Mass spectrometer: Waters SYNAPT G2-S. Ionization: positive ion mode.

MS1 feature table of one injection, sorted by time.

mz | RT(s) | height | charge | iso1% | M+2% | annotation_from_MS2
820.5224 | 803 | 6.8e4 | - | - | - |
846.5353 | 803 | 6.1e4 | - | - | - |
844.5234 | 803 | 5.5e4 | 1 | 49 | - |
798.5383 | 803 | 5.1e4 | 1 | 43 | 20 |
778.5327 | 803 | 2.9e4 | 1 | 47 | - |
848.5459 | 803 | 1.4e4 | - | - | - |
822.5274 | 803 | 1.3e4 | - | - | - |
794.5050 | 803 | 1.3e4 | 1 | 57 | - |
772.5198 | 803 | 1.1e4 | 1 | 14 | 19 |
806.5057 | 803 | 7.4e3 | - | - | - |
818.5625 | 803 | 6.7e3 | - | - | - |
749.5075 | 803 | 6.6e3 | - | - | - |
819.5692 | 803 | 6.1e3 | - | - | - |
802.5341 | 803 | 6.0e3 | 1 | 62 | - |
816.5525 | 803 | 5.6e3 | - | - | - |
812.5151 | 803 | 5.3e3 | - | - | - |
769.4719 | 803 | 4.6e3 | - | - | - |
544.2657 | 803 | 4.6e3 | - | - | - |
782.5055 | 803 | 3.7e3 | - | - | - |
786.5979 | 808 | 1.2e6 | 1 | 45 | 16 | PC 36:2, C44H84NO8P [M+H]+
782.5657 | 808 | 9.7e5 | 1 | 45 | 13 | C42H82NNaO8P+
760.5819 | 808 | 8.5e5 | 1 | 43 | 10 | PC 34:1, C42H82NO8P [M+H]+
808.5805 | 808 | 4.6e5 | 1 | 42 | - | C44H84NNaO8P+
806.5656 | 808 | 4.3e5 | 1 | 45 | - | PC 38:6, C46H80NO8P [M+H]+
768.5501 | 808 | 3.5e5 | 1 | 41 | 15 |
810.5937 | 808 | 1.7e5 | 1 | 37 | - |
764.5189 | 808 | 1.7e5 | 1 | 44 | - | C41H76NNaO8P+
792.5493 | 808 | 1.3e5 | 1 | 44 | 23 |
766.5335 | 808 | 1.3e5 | 1 | 41 | - |
812.6116 | 808 | 1.3e5 | 1 | 42 | 18 |
716.5191 | 808 | 1.2e5 | 1 | 40 | 16 |
734.5664 | 808 | 1.1e5 | 1 | 42 | 10 |
756.5500 | 808 | 1.0e5 | 1 | 45 | - |
740.5187 | 808 | 8.6e4 | 1 | 49 | - |
742.5334 | 808 | 8.4e4 | 1 | 40 | - |
790.5337 | 808 | 8.2e4 | 1 | 48 | - |
758.5638 | 808 | 7.4e4 | 1 | 39 | - |
139.9879 | 808 | 6.9e4 | - | - | - |
627.5316 | 808 | 6.0e4 | 1 | 42 | 12 |
832.5798 | 808 | 5.9e4 | 1 | 53 | - |
834.5949 | 808 | 5.5e4 | 1 | 43 | 25 |
780.5485 | 808 | 4.4e4 | 1 | 50 | - |
744.5480 | 808 | 3.8e4 | 1 | 39 | 21 |
575.5008 | 808 | 3.4e4 | 1 | 42 | 17 |
623.5004 | 808 | 2.9e4 | 1 | 44 | - |
184.0733 | 808 | 2.8e4 | - | - | - |
738.5023 | 808 | 2.7e4 | 1 | 47 | - |
787.6644 | 808 | 2.5e4 | 1 | 42 | - |
703.5712 | 808 | 2.5e4 | 1 | 45 | - |
813.6809 | 808 | 2.3e4 | - | - | - |
625.5154 | 808 | 2.2e4 | 1 | 41 | - |
815.6953 | 808 | 2.2e4 | - | - | - |
788.5164 | 808 | 2.1e4 | 1 | 35 | - |
651.5314 | 808 | 2.1e4 | 1 | 44 | 21 |
814.5324 | 808 | 2.0e4 | 1 | 21 | 23 |
599.5001 | 808 | 1.9e4 | 1 | 41 | - |
601.5153 | 808 | 1.9e4 | - | - | - |
762.5018 | 808 | 1.6e4 | 1 | 14 | - |
772.5794 | 808 | 1.3e4 | - | - | - |
464.2806 | 808 | 1.0e4 | - | - | - |
730.5340 | 808 | 9.4e3 | - | - | - |
649.5161 | 808 | 8.3e3 | 1 | 54 | - |
763.5038 | 808 | 7.8e3 | - | - | - |
754.5333 | 808 | 7.5e3 | - | - | - |
802.4752 | 808 | 7.1e3 | - | - | - |
603.5281 | 808 | 6.9e3 | - | - | - |
804.4923 | 808 | 6.6e3 | - | - | - |
820.5799 | 808 | 6.5e3 | - | - | - |
807.5117 | 808 | 6.4e3 | - | - | - |
830.5096 | 808 | 6.3e3 | - | - | - |
813.5195 | 808 | 6.0e3 | - | - | - |
815.5199 | 808 | 5.9e3 | 1 | 76 | - |
724.5226 | 808 | 4.7e3 | - | - | - |
826.4771 | 808 | 4.4e3 | - | - | - |
828.4921 | 808 | 4.1e3 | - | - | - |
522.2827 | 808 | 4.1e3 | - | - | - |
778.4740 | 808 | 4.0e3 | - | - | - |
761.4404 | 808 | 3.9e3 | 1 | 28 | - |
750.5408 | 808 | 3.8e3 | - | - | - |
818.5779 | 808 | 3.7e3 | - | - | - |
122.9640 | 811 | 1.8e4 | - | - | - |
403.7520 | 811 | 1.0e4 | 2 | 40 | - |
385.2728 | 811 | 9.3e3 | - | - | - |
361.2722 | 811 | 9.0e3 | - | - | - |
571.2587 | 811 | 8.7e3 | - | - | - |
589.2310 | 811 | 8.6e3 | - | - | - |
464.3114 | 811 | 7.5e3 | - | - | - |
570.2800 | 811 | 7.2e3 | - | - | - |
763.4542 | 811 | 6.7e3 | - | - | - |
341.3039 | 811 | 5.4e3 | - | - | - |
436.2805 | 811 | 5.1e3 | - | - | - |
137.9642 | 811 | 5.0e3 | - | - | - |
321.2093 | 811 | 4.8e3 | - | - | - |
377.7363 | 811 | 4.2e3 | - | - | - |
401.7365 | 811 | 4.0e3 | - | - | - |
402.7438 | 811 | 4.0e3 | - | - | - |
591.2282 | 811 | 4.0e3 | - | - | - |
711.4216 | 811 | 3.7e3 | - | - | - |
415.7513 | 811 | 3.4e3 | - | - | - |
113.9638 | 815 | 7.3e4 | - | - | - |
355.2625 | 815 | 6.5e3 | 1 | 34 | - |
543.1681 | 815 | 5.5e3 | - | - | - |
111.9684 | 815 | 3.7e3 | - | - | - |
413.2654 | 820 | 7.5e3 | 1 | 27 | - |
241.8837 | 824 | 8.8e3 | 1 | 18 | 17 |
213.8887 | 824 | 7.9e3 | 1 | 19 | 26 |
131.9298 | 824 | 3.7e3 | - | - | - |
184.8849 | 824 | 3.6e3 | - | - | - |
137.9877 | 837 | 2.4e4 | 1 | 8 | - |
262.8571 | 837 | 3.9e3 | - | - | - |
